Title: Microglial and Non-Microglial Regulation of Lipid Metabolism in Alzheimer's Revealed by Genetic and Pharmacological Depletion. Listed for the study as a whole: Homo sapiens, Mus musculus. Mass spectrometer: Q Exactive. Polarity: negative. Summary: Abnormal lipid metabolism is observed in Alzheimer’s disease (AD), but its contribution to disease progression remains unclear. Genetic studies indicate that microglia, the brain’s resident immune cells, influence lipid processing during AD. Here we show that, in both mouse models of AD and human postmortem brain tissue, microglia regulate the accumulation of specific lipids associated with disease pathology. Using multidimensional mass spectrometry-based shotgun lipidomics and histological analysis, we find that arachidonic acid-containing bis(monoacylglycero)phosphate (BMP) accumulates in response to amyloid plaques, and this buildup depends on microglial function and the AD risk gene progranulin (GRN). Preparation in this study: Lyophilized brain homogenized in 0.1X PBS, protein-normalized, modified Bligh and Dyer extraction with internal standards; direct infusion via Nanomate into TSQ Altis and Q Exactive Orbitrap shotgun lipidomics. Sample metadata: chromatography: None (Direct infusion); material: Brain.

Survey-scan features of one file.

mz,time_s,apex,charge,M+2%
591.473,15,8.6e4,-,-
655.504,15,8.5e4,-,-
746.407,17,8.7e4,-,-
903.520,17,8.0e4,-,-
591.492,18,8.7e4,-,-
758.639,20,8.6e4,-,-
752.845,22,8.6e4,-,-
673.570,23,7.9e4,-,-
858.654,25,8.7e4,-,-
726.649,25,7.9e4,-,-
703.616,25,7.7e4,-,-
808.678,26,8.6e4,-,-
835.606,27,8.8e4,-,-
628.380,27,8.4e4,-,-
864.501,27,8.4e4,-,-
641.524,27,8.1e4,-,-
784.691,27,7.2e4,-,-
714.503,27,7.9e4,-,-
514.444,28,8.2e4,-,-
874.649,28,7.9e4,-,-
770.424,28,7.7e4,-,-
758.676,28,7.6e4,-,-
872.633,28,7.5e4,-,-
845.606,29,8.5e4,-,-
835.572,30,8.4e4,-,-
781.569,30,6.9e4,-,-
738.536,31,8.2e4,-,-
685.587,31,7.5e4,-,-
860.470,31,7.2e4,-,-
599.317,31,7.1e4,-,-
751.425,32,8.6e4,-,-
818.605,32,7.7e4,-,-
906.592,32,7.4e4,-,-
847.502,32,6.4e4,-,-
851.609,32,8.6e4,-,-
655.504,32,7.8e4,-,-
768.455,32,7.4e4,-,-
610.954,32,6.9e4,-,-
681.500,33,8.6e4,-,-
629.373,33,6.9e4,-,-
770.424,33,8.4e4,-,-
893.617,33,7.9e4,-,-
873.593,33,7.0e4,-,-
726.942,33,7.0e4,-,-
746.407,34,8.6e4,-,-
651.472,34,8.2e4,-,-
953.835,34,8.1e4,-,-
772.655,35,7.0e4,-,-
870.618,35,7.2e4,-,-
640.343,35,6.7e4,-,-
866.515,36,7.4e4,-,-
760.483,37,8.5e4,-,-
843.590,37,7.8e4,-,-
792.933,37,7.5e4,-,-
514.444,37,7.2e4,-,-
874.649,37,6.6e4,-,-
851.608,37,8.5e4,-,-
753.559,38,8.3e4,-,-
566.298,38,7.6e4,-,-
560.441,39,7.9e4,-,-
639.509,39,5.5e4,-,-
818.579,39,7.4e4,-,-
500.252,40,7.6e4,-,-
559.950,40,6.4e4,-,-
604.513,40,8.8e4,-,-
795.592,40,8.2e4,-,-
877.668,41,6.1e4,-,-
715.617,41,7.3e4,-,-
776.495,42,7.6e4,-,-
610.954,42,6.5e4,-,-
876.482,43,8.2e4,-,-
791.596,43,7.3e4,-,-
898.505,43,7.0e4,-,-
849.593,44,7.6e4,-,-
918.830,44,7.4e4,-,-
566.298,44,6.9e4,-,-
874.649,45,8.5e4,-,-
605.470,45,8.2e4,-,-
780.408,45,8.1e4,-,-
873.592,45,8.1e4,-,-
864.612,45,8.0e4,-,-
953.835,45,6.6e4,-,-
685.550,45,5.8e4,-,-
609.946,45,8.1e4,-,-
815.515,45,8.1e4,-,-
680.571,45,6.6e4,-,-
730.645,46,7.3e4,-,-
631.541,46,7.1e4,-,-
835.572,46,6.6e4,-,-
902.634,47,7.9e4,-,-
886.920,47,6.5e4,-,-
916.650,47,6.3e4,-,-
876.482,47,8.4e4,-,-
855.519,47,8.4e4,-,-
826.935,47,7.9e4,-,-
541.472,48,6.3e4,-,-
890.680,48,6.2e4,-,-
650.400,49,7.6e4,-,-
596.353,50,7.0e4,-,-
821.606,51,8.0e4,-,-
685.606,51,6.7e4,-,-
873.593,51,6.4e4,-,-
815.722,52,8.0e4,-,-
626.948,52,7.8e4,-,-
741.500,52,7.0e4,-,-
849.593,52,6.6e4,-,-
903.520,52,6.3e4,-,-
641.525,52,8.5e4,-,-
874.649,52,8.4e4,-,-
889.668,52,7.6e4,-,-
591.399,52,7.4e4,-,-
856.497,52,7.0e4,-,-
560.441,52,7.0e4,-,-
670.588,53,8.8e4,-,-
902.634,53,7.9e4,-,-
860.553,53,7.6e4,-,-
599.317,53,7.1e4,-,-
501.963,53,6.5e4,-,-
685.588,54,8.3e4,-,-
542.949,54,8.8e4,-,-
808.678,54,8.4e4,-,-
626.525,54,7.9e4,-,-
892.926,54,7.0e4,-,-
554.951,55,8.7e4,-,-
650.400,55,7.3e4,-,-
824.527,56,8.4e4,-,-
815.722,56,8.6e4,-,-
843.589,56,8.1e4,-,-
861.545,56,7.7e4,-,-
759.469,56,7.6e4,-,-
876.482,56,7.3e4,-,-
596.353,56,6.4e4,-,-
970.918,57,7.3e4,-,-
808.544,57,6.7e4,-,-
819.570,58,7.1e4,-,-
605.470,58,6.9e4,-,-
877.586,59,7.8e4,-,-
847.501,59,7.7e4,-,-
701.601,59,7.3e4,-,-
565.366,59,7.5e4,-,-
900.483,59,7.0e4,-,-
684.471,60,7.9e4,-,-
730.563,60,7.1e4,-,-
851.521,60,6.5e4,-,-
860.937,61,7.8e4,-,-
809.562,61,7.6e4,-,-
566.951,61,7.4e4,-,-
720.856,61,7.0e4,-,-
846.616,61,6.4e4,-,-
860.470,61,5.3e4,-,-
855.520,61,8.4e4,-,-
786.498,62,8.8e4,-,-
890.680,62,6.7e4,-,-
842.929,63,8.2e4,-,-
574.475,63,7.9e4,-,-
919.596,63,7.8e4,-,-
821.465,63,6.9e4,-,-
976.924,63,5.8e4,-,-
856.495,63,7.5e4,-,-
680.571,63,7.5e4,-,-
568.436,64,8.1e4,-,-
847.502,64,7.8e4,-,-
860.551,64,6.5e4,-,-
819.609,64,7.3e4,-,-
879.521,64,6.5e4,-,-
599.317,64,6.5e4,-,-
747.432,65,8.3e4,-,-
776.939,65,8.2e4,-,-
501.279,65,8.0e4,-,-
795.591,67,7.2e4,-,-
874.604,67,6.0e4,-,-
884.470,67,8.6e4,-,-
726.942,67,7.6e4,-,-
702.467,67,7.1e4,-,-
759.469,69,7.6e4,-,-
877.668,69,6.4e4,-,-
809.562,69,8.2e4,-,-
787.501,69,7.1e4,-,-
761.486,69,7.0e4,-,-
725.935,70,7.4e4,-,-
900.482,70,6.5e4,-,-
526.954,70,7.8e4,-,-
821.606,70,7.4e4,-,-
851.519,71,7.3e4,-,-
591.400,72,8.0e4,-,-
650.400,72,6.9e4,-,-
513.441,72,6.8e4,-,-
620.288,72,5.5e4,-,-
529.309,72,7.5e4,-,-
892.925,74,8.4e4,-,-
886.920,74,8.3e4,-,-
818.605,74,8.3e4,-,-
720.856,74,7.4e4,-,-
820.639,74,8.8e4,-,-
877.668,74,6.8e4,-,-
753.559,74,6.0e4,-,-
702.468,74,5.7e4,-,-
860.937,75,8.8e4,-,-
884.444,75,8.7e4,-,-
852.524,75,7.7e4,-,-
641.524,75,7.7e4,-,-
844.483,75,7.1e4,-,-
879.521,75,6.5e4,-,-
903.520,76,8.4e4,-,-
751.425,76,8.4e4,-,-
866.515,76,7.4e4,-,-
889.668,76,8.1e4,-,-
626.524,77,8.2e4,-,-
849.571,77,6.7e4,-,-
866.499,77,7.7e4,-,-
685.550,78,7.5e4,-,-
654.556,78,6.8e4,-,-
843.590,78,8.4e4,-,-
824.527,78,7.5e4,-,-
629.373,79,8.1e4,-,-
893.617,79,7.8e4,-,-
760.413,79,6.2e4,-,-
874.649,80,8.6e4,-,-
714.504,80,7.2e4,-,-
599.317,81,8.1e4,-,-
501.279,81,8.0e4,-,-
680.571,81,7.4e4,-,-
642.943,81,8.6e4,-,-
976.924,81,8.3e4,-,-
900.481,82,6.9e4,-,-
819.570,82,7.9e4,-,-
500.252,82,7.7e4,-,-
809.562,82,6.4e4,-,-
751.425,83,8.8e4,-,-
860.470,83,8.0e4,-,-
942.922,84,7.8e4,-,-
893.617,84,7.6e4,-,-
684.471,84,6.8e4,-,-
847.502,85,8.6e4,-,-
709.940,86,8.1e4,-,-
779.538,86,8.8e4,-,-
874.603,86,7.1e4,-,-
685.587,87,7.9e4,-,-
626.948,87,6.2e4,-,-
819.609,87,8.8e4,-,-
866.515,87,8.7e4,-,-
923.608,87,6.7e4,-,-
903.520,88,7.1e4,-,-
904.513,88,8.3e4,-,-
796.462,88,5.7e4,-,-
791.596,89,7.0e4,-,-
879.521,89,6.9e4,-,-
807.503,89,5.3e4,-,-
747.432,90,8.1e4,-,-
858.550,90,6.8e4,-,-
886.441,90,6.0e4,-,-
876.932,91,8.0e4,-,-
856.496,91,7.4e4,-,-
591.399,91,7.8e4,-,-
877.528,91,6.3e4,-,-
908.636,92,8.6e4,-,-
629.373,92,8.0e4,-,-
846.478,92,8.0e4,-,-
804.550,92,7.8e4,-,-
725.935,92,7.6e4,-,-
738.537,93,8.4e4,-,-
684.471,93,8.2e4,-,-
851.521,93,8.1e4,-,-
740.514,93,6.6e4,-,-
874.603,93,6.6e4,-,-
820.638,94,7.2e4,-,-
606.886,94,6.8e4,-,-
868.540,94,6.5e4,-,-
640.343,95,8.2e4,-,-
919.596,95,7.6e4,-,-
819.571,95,7.6e4,-,-
662.536,95,7.4e4,-,-
872.633,96,7.5e4,-,-
760.944,96,7.4e4,-,-
776.939,96,6.8e4,-,-
808.678,97,7.2e4,-,-
825.928,97,6.1e4,-,-
877.586,97,5.8e4,-,-
565.366,98,6.6e4,-,-
787.501,98,8.4e4,-,-
641.525,98,7.5e4,-,-
886.920,99,8.3e4,-,-
808.544,99,7.6e4,-,-
846.477,99,7.4e4,-,-
902.634,99,6.9e4,-,-
858.549,99,7.6e4,-,-
864.613,100,8.6e4,-,-
889.668,100,8.1e4,-,-
596.353,100,7.2e4,-,-
650.400,100,5.9e4,-,-
818.605,100,7.9e4,-,-
815.515,101,7.8e4,-,-
783.567,102,8.8e4,-,-
804.550,102,7.6e4,-,-
719.537,103,8.1e4,-,-
953.834,103,7.1e4,-,-
886.441,103,6.4e4,-,-
675.938,104,6.2e4,-,-
868.945,105,8.1e4,-,-
866.516,105,7.8e4,-,-
640.343,105,6.2e4,-,-
605.470,105,6.2e4,-,-
700.597,105,8.8e4,-,-
815.722,105,6.6e4,-,-
852.523,106,7.6e4,-,-
874.603,106,7.6e4,-,-
685.587,106,6.9e4,-,-
526.954,106,7.0e4,-,-
902.634,106,7.0e4,-,-
908.920,107,7.8e4,-,-
588.952,107,6.4e4,-,-
684.471,107,8.6e4,-,-
900.482,107,7.6e4,-,-
865.567,108,7.9e4,-,-
599.316,108,7.8e4,-,-
870.618,108,7.8e4,-,-
629.373,108,6.8e4,-,-
860.470,108,8.8e4,-,-
893.617,108,8.6e4,-,-
650.400,108,7.7e4,-,-
641.524,109,7.1e4,-,-
747.432,110,8.1e4,-,-
726.942,110,8.1e4,-,-
970.917,110,7.1e4,-,-
675.938,111,8.4e4,-,-
750.480,111,7.0e4,-,-
573.481,112,8.0e4,-,-
529.309,112,7.1e4,-,-
856.495,113,8.8e4,-,-
906.592,113,7.8e4,-,-
685.550,113,6.2e4,-,-
760.944,114,8.0e4,-,-
606.886,114,7.4e4,-,-
726.942,114,8.3e4,-,-
886.920,114,7.7e4,-,-
889.668,114,7.5e4,-,-
794.504,114,7.0e4,-,-
877.527,115,7.3e4,-,-
902.634,115,7.5e4,-,-
819.609,116,6.6e4,-,-
810.596,116,8.5e4,-,-
655.504,116,7.8e4,-,-
815.722,118,8.8e4,-,-
796.462,118,6.2e4,-,-
824.527,119,8.2e4,-,-
820.638,120,7.6e4,-,-
866.515,120,7.4e4,-,-
856.496,121,8.8e4,-,-
804.934,121,7.4e4,-,-
884.470,122,8.2e4,-,-
760.412,122,6.2e4,-,-
626.948,123,8.5e4,-,-
864.501,123,7.0e4,-,-
866.500,123,8.2e4,-,-
831.485,123,7.3e4,-,-
953.834,123,7.1e4,-,-
802.494,123,5.6e4,-,-
500.252,124,8.0e4,-,-
868.539,124,7.4e4,-,-
852.638,124,6.9e4,-,-
820.639,124,6.5e4,-,-
794.504,125,7.3e4,-,-
906.592,125,6.8e4,-,-
821.465,126,8.6e4,1,-
596.353,128,8.6e4,-,-
884.444,128,7.5e4,-,-
921.925,128,6.1e4,-,-
874.648,129,8.7e4,-,-
509.373,129,8.3e4,-,-
835.573,129,7.7e4,-,-
684.602,129,7.6e4,-,-
818.605,130,8.7e4,-,-
655.504,130,7.8e4,-,-
900.481,130,6.2e4,-,-
866.499,130,8.5e4,-,-
802.493,131,7.8e4,-,-
877.585,131,7.9e4,-,-
685.587,132,8.8e4,-,-
738.536,132,7.9e4,-,-
651.472,132,7.8e4,-,-
904.512,132,6.7e4,-,-
851.522,133,8.6e4,-,-
726.942,133,8.4e4,-,-
599.316,133,6.7e4,-,-
662.535,133,6.6e4,-,-
861.545,134,8.6e4,-,-
947.580,134,5.8e4,-,-
970.917,134,7.7e4,-,-
849.571,134,7.4e4,-,-
753.559,135,8.5e4,-,-
815.515,135,6.8e4,-,-
650.400,136,8.2e4,-,-
884.444,136,8.0e4,-,-
958.917,136,8.0e4,-,-
908.920,136,7.2e4,-,-
819.571,137,8.8e4,-,-
858.550,137,8.7e4,-,-
870.617,137,7.6e4,-,-
868.539,137,7.2e4,-,-
921.925,137,7.0e4,-,-
